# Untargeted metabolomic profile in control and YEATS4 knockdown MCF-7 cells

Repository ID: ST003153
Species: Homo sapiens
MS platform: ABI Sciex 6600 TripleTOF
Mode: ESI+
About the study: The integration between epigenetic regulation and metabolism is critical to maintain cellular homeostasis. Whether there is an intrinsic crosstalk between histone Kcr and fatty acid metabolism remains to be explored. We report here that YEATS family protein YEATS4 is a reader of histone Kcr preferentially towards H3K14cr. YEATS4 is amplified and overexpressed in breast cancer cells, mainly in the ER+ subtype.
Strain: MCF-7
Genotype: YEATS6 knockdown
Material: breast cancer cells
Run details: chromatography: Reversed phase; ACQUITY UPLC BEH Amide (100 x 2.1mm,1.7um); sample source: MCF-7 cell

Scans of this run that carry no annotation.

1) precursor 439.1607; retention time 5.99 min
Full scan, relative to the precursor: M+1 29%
57.995 [2.9] 64.960 [2.9] 85.037 [2.9] 96.081 [2.9] 138.055 [2.9] 147.815 [2.9] 161.922 [2.9] 191.048 [2.9] 207.908 [2.9] 220.800 [2.9]
250.928 [2.9] 277.121 [2.9] 313.228 [2.9] 315.818 [2.9] 325.867 [2.9] 330.196 [5.8] 335.944 [2.9] 439.162 [100.0]

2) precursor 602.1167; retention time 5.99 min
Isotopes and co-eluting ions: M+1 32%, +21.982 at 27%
97.033 [18.3] 136.065 [36.6] 146.181 [18.3] 158.866 [9.1] 164.035 [18.3] 191.048 [9.1] 200.789 [9.1] 213.126 [9.1] 232.092 [18.3] 327.960 [18.3]
407.232 [18.3] 408.251 [18.3] 428.045 [100.0] 434.149 [18.3] 439.168 [36.6] 524.067 [27.4] 542.104 [18.3] 562.988 [18.3]

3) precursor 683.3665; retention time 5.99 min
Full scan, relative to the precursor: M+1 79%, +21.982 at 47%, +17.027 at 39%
45.051 [12.8] 154.062 [12.8] 191.052 [12.8] 200.037 [12.8] 210.918 [12.8] 223.000 [12.8] 225.867 [12.8] 227.230 [12.8] 267.121 [25.6] 366.190 [38.4]
428.056 [25.6] 437.235 [38.4] 515.110 [25.6] 527.157 [38.4] 536.315 [25.6] 537.123 [25.6] 665.347 [25.6] 683.365 [100.0]

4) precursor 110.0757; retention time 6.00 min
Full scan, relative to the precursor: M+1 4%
42.036 [4.1] 49.063 [2.4] 54.036 [4.5] 56.051 [100.0] 66.035 [19.5] 69.046 [5.1] 81.046 [24.9] 82.055 [29.7] 83.063 [79.3] 93.046 [41.2]
110.077 [5.4]

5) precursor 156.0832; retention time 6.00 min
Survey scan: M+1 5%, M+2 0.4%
56.051 [7.4] 68.051 [3.6] 81.046 [8.1] 82.055 [17.4] 83.063 [68.3] 93.049 [34.4] 95.063 [8.0] 110.075 [100.0]

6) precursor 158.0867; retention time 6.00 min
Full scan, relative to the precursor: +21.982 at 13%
56.050 [10.0] 68.051 [3.8] 81.046 [13.0] 82.055 [19.7] 83.063 [69.1] 93.047 [37.8] 95.063 [12.3] 110.075 [100.0] 111.079 [2.3] 112.079 [2.7]

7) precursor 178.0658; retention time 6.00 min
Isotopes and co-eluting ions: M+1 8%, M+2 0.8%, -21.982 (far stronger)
44.051 [100.0] 56.052 [50.0] 57.022 [50.0] 60.048 [50.0] 61.013 [50.0] 70.068 [50.0] 73.058 [50.0] 83.063 [100.0] 88.033 [50.0] 90.869 [50.0]
91.057 [100.0] 93.049 [50.0] 94.042 [50.0] 96.049 [100.0] 97.034 [100.0] 103.950 [50.0] 114.059 [100.0] 118.923 [100.0]

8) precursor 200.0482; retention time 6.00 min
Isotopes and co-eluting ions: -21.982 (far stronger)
43.018 [2.5] 44.051 [2.5] 54.988 [5.0] 56.967 [5.0] 67.031 [2.5] 69.007 [2.5] 70.068 [5.0] 71.954 [5.0] 72.084 [2.5] 83.067 [2.5]
84.046 [2.5] 96.998 [5.0] 98.099 [2.5] 98.978 [100.0] 118.068 [5.0] 119.073 [7.5] 154.039 [5.0] 200.049 [5.0]

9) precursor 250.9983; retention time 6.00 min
44.901 [5.4] 53.024 [5.4] 58.058 [5.4] 59.050 [10.7] 76.023 [5.4] 84.043 [5.4] 98.982 [10.7] 101.034 [5.4] 104.055 [5.4] 107.896 [5.4]
140.964 [5.4] 159.091 [5.4] 164.974 [5.4] 196.968 [26.9] 200.952 [5.4] 201.967 [5.4] 223.983 [100.0] 245.739 [10.7]

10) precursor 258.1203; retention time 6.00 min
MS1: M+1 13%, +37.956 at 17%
44.053 [3.9] 60.082 [15.5] 67.035 [3.9] 71.074 [3.9] 81.043 [3.9] 83.060 [3.9] 84.048 [3.9] 85.080 [3.9] 86.100 [19.4] 97.102 [3.9]
98.979 [22.3] 104.109 [100.0] 110.070 [3.9] 112.064 [3.9] 125.002 [63.4] 166.068 [11.6] 184.081 [11.6] 212.106 [7.7]

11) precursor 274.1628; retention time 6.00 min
70.069 [100.0] 72.081 [12.7] 86.095 [12.7] 100.036 [12.7] 104.112 [12.7] 112.087 [19.0] 115.092 [12.7] 116.074 [31.7] 120.086 [12.7] 121.027 [19.0]
125.006 [12.7] 140.083 [12.7] 141.106 [12.7] 152.079 [12.7] 158.096 [35.2] 175.124 [25.4] 180.988 [12.7] 183.986 [12.7]

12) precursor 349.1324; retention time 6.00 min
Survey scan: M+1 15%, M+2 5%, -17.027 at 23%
70.070 [3.9] 76.023 [11.6] 80.058 [3.9] 84.046 [37.4] 111.056 [3.9] 112.040 [3.9] 130.055 [27.2] 142.038 [76.5] 147.081 [7.8] 162.029 [7.8]
170.036 [27.3] 171.081 [100.0] 179.057 [5.8] 227.062 [7.8] 229.072 [5.8] 233.065 [7.8] 245.063 [16.0] 291.073 [5.8]

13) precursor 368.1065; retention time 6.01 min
76.025 [4.2] 84.044 [4.2] 96.954 [4.2] 123.073 [4.2] 130.050 [4.2] 140.045 [4.2] 142.039 [8.4] 147.085 [4.2] 155.085 [4.2] 168.010 [8.4]
169.012 [8.4] 171.079 [12.6] 182.996 [12.6] 191.043 [21.0] 200.051 [100.0] 262.064 [8.4] 278.084 [8.4] 333.388 [8.4]

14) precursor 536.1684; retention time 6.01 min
73.046 [3.9] 120.069 [7.8] 147.076 [7.8] 191.048 [36.1] 200.047 [59.7] 207.018 [7.8] 221.090 [7.8] 223.084 [7.8] 281.059 [77.2] 299.075 [11.7]
341.030 [7.8] 359.098 [15.6] 368.107 [100.0] 381.090 [11.7] 390.080 [15.6] 415.060 [15.6] 478.000 [7.8] 503.121 [11.7]

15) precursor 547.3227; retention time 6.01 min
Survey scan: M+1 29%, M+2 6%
70.068 [0.7] 112.092 [0.7] 127.091 [0.7] 191.043 [0.7] 200.047 [0.7] 266.175 [0.7] 269.173 [0.7] 281.063 [0.7] 294.176 [2.5] 311.202 [2.1]
337.207 [1.0] 354.241 [1.0] 365.209 [2.0] 382.243 [1.3] 400.252 [2.8] 530.282 [1.9] 545.634 [1.0] 547.323 [100.0]

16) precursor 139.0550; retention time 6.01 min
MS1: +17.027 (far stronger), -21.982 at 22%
41.024 [17.1] 42.036 [17.1] 44.051 [17.1] 47.054 [17.1] 48.050 [17.1] 49.991 [17.1] 51.069 [17.1] 53.938 [17.1] 55.894 [17.1] 56.968 [100.0]
58.029 [17.1] 81.046 [20.0] 82.054 [20.0] 93.045 [40.0] 96.085 [20.0] 121.044 [60.0] 122.084 [20.0] 124.106 [60.0]

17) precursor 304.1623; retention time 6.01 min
63.946 [10.5] 72.083 [41.9] 73.032 [10.5] 74.010 [20.9] 83.062 [10.5] 84.048 [20.9] 86.100 [20.9] 91.089 [10.5] 101.014 [10.5] 104.121 [10.5]
111.120 [10.5] 124.014 [41.9] 125.063 [20.9] 129.015 [20.9] 156.065 [20.9] 173.096 [20.9] 185.028 [100.0] 189.024 [20.9]

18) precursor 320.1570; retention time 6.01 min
61.974 [25.0] 68.049 [50.0] 70.069 [25.0] 84.083 [50.0] 88.023 [75.0] 98.061 [25.0] 101.109 [25.0] 102.864 [25.0] 110.057 [25.0] 114.062 [50.0]
120.066 [25.0] 127.057 [25.0] 128.073 [25.0] 130.051 [50.0] 141.038 [25.0] 142.036 [25.0] 156.069 [100.0] 185.036 [50.0]

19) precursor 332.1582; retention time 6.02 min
62.983 [25.0] 67.984 [25.0] 83.042 [25.0] 84.051 [25.0] 88.024 [25.0] 90.034 [25.0] 100.025 [25.0] 102.048 [25.0] 114.057 [25.0] 123.059 [50.0]
146.086 [50.0] 148.061 [50.0] 164.041 [50.0] 176.029 [50.0] 186.031 [50.0] 191.050 [100.0] 252.085 [50.0] 314.087 [50.0]

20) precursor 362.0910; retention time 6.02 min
62.068 [50.0] 67.911 [50.0] 70.062 [50.0] 71.078 [50.0] 74.062 [50.0] 86.094 [50.0] 88.012 [50.0] 130.050 [50.0] 138.045 [50.0] 139.880 [100.0]
147.080 [100.0] 156.072 [100.0] 184.085 [50.0] 189.140 [50.0] 191.052 [50.0] 202.105 [50.0] 266.120 [100.0] 344.084 [100.0]

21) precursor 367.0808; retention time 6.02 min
70.064 [16.2] 127.089 [16.2] 154.979 [21.6] 155.086 [21.6] 165.992 [21.6] 168.010 [70.9] 169.004 [10.8] 176.149 [10.8] 178.990 [16.2] 181.995 [100.0]
190.090 [16.2] 196.024 [21.6] 213.128 [16.2] 244.169 [16.2] 250.067 [16.2] 262.075 [27.0] 277.084 [16.2] 323.087 [21.6]

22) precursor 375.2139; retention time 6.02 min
63.095 [11.4] 70.069 [22.8] 86.096 [22.8] 87.102 [11.4] 112.096 [22.8] 115.089 [22.8] 116.071 [22.8] 126.058 [11.4] 130.053 [22.8] 136.087 [11.4]
140.981 [11.4] 158.096 [34.2] 181.995 [22.8] 191.046 [22.8] 207.022 [100.0] 220.005 [34.2] 262.157 [22.8] 322.153 [22.8]

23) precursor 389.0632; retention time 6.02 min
70.102 [9.5] 71.089 [9.5] 84.050 [9.5] 98.046 [9.5] 111.047 [9.5] 112.049 [9.5] 116.076 [9.5] 129.058 [28.6] 130.050 [9.5] 142.972 [9.5]
147.073 [9.5] 162.126 [19.1] 168.048 [9.5] 215.121 [19.1] 227.126 [19.1] 233.995 [19.1] 236.001 [100.0] 257.069 [19.1]

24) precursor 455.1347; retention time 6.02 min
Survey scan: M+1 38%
116.074 [33.3] 130.050 [33.3] 191.048 [100.0] 201.116 [33.3] 207.020 [33.3] 231.850 [33.3] 235.794 [33.3] 243.100 [33.3] 245.120 [33.3] 274.938 [33.3]
284.834 [33.3] 326.093 [33.3] 327.663 [33.3] 334.989 [33.3] 357.133 [33.3] 372.999 [33.3] 389.060 [33.3] 395.210 [66.7]

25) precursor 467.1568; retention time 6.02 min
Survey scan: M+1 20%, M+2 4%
185.047 [0.7] 203.061 [1.5] 287.089 [5.0] 317.105 [0.7] 335.105 [2.5] 449.152 [0.7] 467.158 [100.0]

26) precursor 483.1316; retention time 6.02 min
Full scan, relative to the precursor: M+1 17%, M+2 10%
58.065 [3.6] 62.022 [3.6] 130.055 [10.7] 155.080 [3.6] 182.094 [7.1] 191.046 [7.1] 196.056 [3.6] 200.045 [3.6] 217.977 [3.6] 287.089 [3.6]
291.221 [3.6] 295.890 [3.6] 302.109 [3.6] 317.100 [3.6] 335.100 [3.6] 337.117 [7.1] 467.152 [80.6] 483.130 [100.0]

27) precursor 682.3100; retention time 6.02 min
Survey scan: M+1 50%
73.998 [33.3] 136.080 [33.3] 157.932 [33.3] 188.802 [33.3] 191.052 [33.3] 208.921 [33.3] 218.937 [33.3] 307.144 [66.6] 483.136 [66.6] 485.914 [66.6]
492.223 [66.6] 502.232 [100.0] 514.160 [100.0] 518.145 [66.6] 520.230 [100.0] 536.143 [100.0] 589.265 [66.6] 664.304 [66.6]

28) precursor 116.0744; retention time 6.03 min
43.057 [3.3] 68.052 [3.3] 70.067 [100.0] 99.057 [3.3]

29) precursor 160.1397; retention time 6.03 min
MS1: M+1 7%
43.019 [8.4] 44.051 [6.4] 45.057 [2.9] 55.055 [100.0] 58.066 [4.6] 59.050 [21.9] 60.083 [52.1] 83.053 [31.3] 101.062 [30.4] 160.137 [5.0]

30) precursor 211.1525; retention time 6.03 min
44.049 [6.1] 45.055 [6.1] 53.040 [6.1] 55.057 [86.5] 56.947 [6.1] 58.067 [18.3] 59.049 [30.5] 60.082 [100.0] 83.051 [88.2] 84.083 [18.3]
96.085 [12.2] 98.099 [12.2] 101.061 [52.1] 108.043 [12.2] 110.101 [12.2] 124.116 [12.2] 152.135 [30.5] 160.144 [18.3]
